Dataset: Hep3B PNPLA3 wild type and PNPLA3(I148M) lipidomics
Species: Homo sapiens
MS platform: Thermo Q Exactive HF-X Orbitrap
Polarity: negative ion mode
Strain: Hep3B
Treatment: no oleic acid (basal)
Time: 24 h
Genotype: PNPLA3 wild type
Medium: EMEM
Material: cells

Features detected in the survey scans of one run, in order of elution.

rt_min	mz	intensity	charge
18.53	723.9809	5.5e4	-
18.53	942.7167	5.2e4	-
18.54	1431.9309	5.6e4	1
18.54	1367.8999	4.2e4	1
18.56	748.6453	3.5e5	1
18.56	1409.9494	2.9e5	1
18.56	670.6281	5.8e4	-
18.56	610.5617	4.2e4	-
18.57	1345.9166	1.5e5	1
18.57	1461.9034	5.7e4	-
18.62	1393.9137	1.9e5	1
18.62	1462.9049	4.7e4	-
18.62	685.4645	4.4e4	2
18.63	712.6380	2.1e5	-
18.63	739.6576	1.3e5	1
18.63	676.6604	8.0e4	-
18.63	836.6441	3.9e4	-
18.65	860.5915	1.4e5	-
18.65	1497.9745	6.7e4	1
18.65	214.3815	6.1e4	-
18.66	762.6005	2.2e5	-
18.66	1435.9691	1.5e5	1
18.66	1555.9041	1.0e5	1
18.66	848.6744	6.1e4	1
18.66	582.5310	4.6e4	-
18.66	1482.9067	4.1e4	-
18.67	747.6160	2.1e5	-
18.67	916.7021	1.4e5	1
18.67	1549.8859	4.4e4	-
18.67	1011.8121	4.0e4	1
18.69	1487.9170	1.6e5	1
18.69	698.4710	1.6e5	2
18.69	1623.8896	5.9e4	1
18.69	1533.9181	3.9e4	1
18.70	243.1599	3.9e4	-
18.72	1481.9010	5.4e4	-
18.75	551.5408	2.0e5	-
18.75	473.2823	1.1e5	1
18.75	890.6867	9.7e4	1
18.76	846.7562	4.7e4	1
